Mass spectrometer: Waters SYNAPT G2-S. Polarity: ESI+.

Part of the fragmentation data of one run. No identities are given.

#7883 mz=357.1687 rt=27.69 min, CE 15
- (91.0552 71)
- (232.8852 35)
- (238.9342 17)
- (254.9297 15)
- (268.2980 100)
- (275.2121 19)
- (312.9498 28)
- (338.7449 14)
- (342.9630 16)
- (343.0664 75)

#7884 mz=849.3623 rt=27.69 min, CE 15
- (135.0635 36)
- (434.9659 35)
- (474.9816 29)
- (493.0288 26)
- (594.1013 27)
- (651.7527 27)
- (833.2659 48)
- (834.2706 100)
- (835.2672 27)
- (846.1284 31)

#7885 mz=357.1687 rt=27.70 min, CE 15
- (68.8981 55)
- (91.0540 28)
- (107.9600 34)
- (136.1107 34)
- (215.0872 26)
- (255.0707 24)
- (268.2919 28)
- (268.3017 100)
- (312.9503 43)
- (342.9624 63)

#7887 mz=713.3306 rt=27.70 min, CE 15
- (239.0041 100)
- (240.0040 28)
- (313.0203 39)
- (314.0188 20)
- (315.0160 14)
- (355.0660 60)
- (356.0675 18)
- (357.0804 28)
- (475.1586 17)
- (536.3500 19)

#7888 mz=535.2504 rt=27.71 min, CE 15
- (179.0006 100)
- (179.9994 34)
- (205.0400 42)
- (253.0156 65)
- (253.0202 21)
- (254.0196 14)
- (255.0327 71)
- (256.0349 21)
- (257.0288 12)
- (298.0867 15)

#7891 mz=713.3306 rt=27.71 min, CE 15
- (239.0042 100)
- (240.0040 27)
- (313.0207 45)
- (315.0162 10)
- (315.0357 23)
- (355.0670 52)
- (357.0822 22)
- (358.0837 12)
- (475.1635 15)
- (476.1597 16)

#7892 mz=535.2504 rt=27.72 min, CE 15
- (143.8614 45)
- (179.0006 100)
- (179.9977 12)
- (180.0016 20)
- (194.9953 31)
- (253.0166 99)
- (255.0327 98)
- (256.0353 12)
- (295.0638 11)
- (297.0798 22)

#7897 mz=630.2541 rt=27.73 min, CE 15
- (50.9378 11)
- (51.0249 12)
- (238.9687 11)
- (254.9646 26)
- (294.9927 33)
- (314.9984 100)
- (315.9970 20)
- (330.9942 24)
- (475.1263 14)
- (596.2219 13)

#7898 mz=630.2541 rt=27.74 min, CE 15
- (254.9621 36)
- (294.9930 29)
- (294.9989 23)
- (295.9927 13)
- (315.0008 100)
- (315.9985 24)
- (330.9917 46)
- (331.0001 17)
- (357.0463 23)
- (391.0297 15)

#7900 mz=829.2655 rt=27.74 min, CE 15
- (50.9284 25)
- (50.9445 19)
- (51.0134 17)
- (51.0226 19)
- (250.0645 29)
- (424.3497 34)
- (578.4244 16)
- (620.2191 26)
- (694.0353 17)
- (829.2644 100)

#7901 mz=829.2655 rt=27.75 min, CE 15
- (65.9604 8)
- (246.3084 16)
- (313.8220 26)
- (374.0971 11)
- (377.0014 11)
- (417.0299 9)
- (451.3764 6)
- (496.0612 6)
- (659.4496 8)
- (829.2661 100)

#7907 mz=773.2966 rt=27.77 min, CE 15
- (50.9412 64)
- (50.9472 65)
- (51.0149 55)
- (51.0592 71)
- (51.0672 56)
- (375.0011 100)
- (415.0328 82)
- (416.0407 58)
- (560.5491 98)
- (654.2015 62)

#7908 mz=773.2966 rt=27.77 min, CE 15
- (138.1534 20)
- (298.9682 34)
- (374.9997 100)
- (375.9991 20)
- (413.0142 24)
- (414.0252 21)
- (415.0324 42)
- (416.0286 20)
- (493.0845 18)
- (533.1054 18)

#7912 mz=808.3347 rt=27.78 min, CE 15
- (375.0024 100)
- (413.0169 57)
- (415.0343 92)
- (416.0323 35)
- (493.0768 39)
- (533.1103 28)
- (653.2039 98)
- (654.2058 68)
- (773.2990 38)
- (774.3021 29)

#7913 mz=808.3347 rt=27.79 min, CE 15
- (161.0785 28)
- (223.0944 33)
- (298.9701 30)
- (375.0016 100)
- (415.0312 73)
- (493.0794 28)
- (653.2045 87)
- (654.2068 53)
- (773.3002 49)
- (774.2999 35)

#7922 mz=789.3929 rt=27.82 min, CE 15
- (145.0476 29)
- (298.9723 41)
- (375.0039 100)
- (413.0202 42)
- (426.4139 27)
- (533.1125 28)
- (611.1537 46)
- (653.1923 47)
- (653.2077 93)
- (773.3018 64)

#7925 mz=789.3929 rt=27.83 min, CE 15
- (159.0644 18)
- (201.9418 100)
- (298.9679 35)
- (375.0020 59)
- (415.0319 22)
- (416.0310 29)
- (529.3989 41)
- (653.1971 45)
- (654.2088 22)
- (655.2030 25)

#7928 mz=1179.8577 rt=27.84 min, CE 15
- (50.8984 94)
- (50.9194 90)
- (50.9252 92)
- (50.9290 65)
- (50.9403 69)
- (50.9696 58)
- (50.9796 69)
- (69.0331 86)
- (155.0705 82)
- (468.4167 100)

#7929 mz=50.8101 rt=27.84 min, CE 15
- (51.1079 100)

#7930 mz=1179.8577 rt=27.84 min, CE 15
- (54.0691 65)
- (64.9279 45)
- (69.0338 54)
- (155.0699 100)
- (241.1071 35)
- (268.9431 77)
- (285.3434 28)
- (654.3380 33)
- (673.3127 44)
- (1098.7762 53)

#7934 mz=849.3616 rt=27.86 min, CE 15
- (50.8964 84)
- (50.8997 46)
- (50.9104 50)
- (50.9209 54)
- (50.9243 51)
- (50.9572 72)
- (50.9858 54)
- (51.0011 78)
- (373.0553 100)
- (849.3638 47)

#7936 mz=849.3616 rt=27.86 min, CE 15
- (104.0775 48)
- (113.8898 64)
- (121.0635 49)
- (474.9940 49)
- (510.9177 55)
- (627.9540 48)
- (780.9655 52)
- (831.2690 66)
- (833.2648 100)
- (833.2840 54)

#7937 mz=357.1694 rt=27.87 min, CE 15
- (117.0723 16)
- (119.8966 46)
- (179.0345 14)
- (219.0649 16)
- (268.2974 100)
- (269.3025 21)
- (291.1244 11)
- (313.3880 14)
- (326.9691 15)
- (342.9539 13)

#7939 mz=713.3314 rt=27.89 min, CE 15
- (239.0043 100)
- (240.0047 31)
- (241.0033 17)
- (313.0189 51)
- (314.0229 14)
- (315.0358 23)
- (353.0514 15)
- (355.0673 56)
- (357.0819 21)
- (475.1606 13)

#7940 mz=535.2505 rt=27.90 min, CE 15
- (179.0004 63)
- (179.9993 13)
- (194.9963 17)
- (253.0164 65)
- (254.0179 17)
- (255.0325 100)
- (256.0326 14)
- (257.0344 14)
- (281.0480 11)
- (297.0786 13)

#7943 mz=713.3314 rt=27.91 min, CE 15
- (239.0039 100)
- (240.0038 20)
- (313.0186 32)
- (314.0197 9)
- (315.0365 17)
- (355.0654 46)
- (356.0695 9)
- (357.0840 39)
- (475.1615 20)
- (476.1652 8)

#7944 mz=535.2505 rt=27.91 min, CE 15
- (179.0009 93)
- (180.0004 32)
- (194.9957 23)
- (253.0186 82)
- (254.0157 31)
- (255.0120 20)
- (255.0323 100)
- (257.0330 21)
- (281.0495 19)
- (283.2674 19)

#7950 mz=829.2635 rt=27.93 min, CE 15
- (205.8468 36)
- (415.0177 5)
- (532.8180 6)
- (560.7618 9)
- (748.3083 6)
- (751.6146 5)
- (752.2564 5)
- (766.4733 8)
- (818.6049 7)
- (829.2592 100)

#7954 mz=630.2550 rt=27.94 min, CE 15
- (76.0519 15)
- (254.9647 23)
- (294.9923 19)
- (295.9937 14)
- (315.0001 100)
- (316.0031 28)
- (330.9954 22)
- (331.9987 14)
- (357.0465 22)
- (373.0419 31)

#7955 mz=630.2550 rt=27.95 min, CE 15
- (294.9901 19)
- (294.9958 19)
- (295.9935 21)
- (314.9987 100)
- (315.9997 28)
- (330.9956 46)
- (338.3366 42)
- (357.0457 25)
- (391.0277 16)
- (475.1215 17)
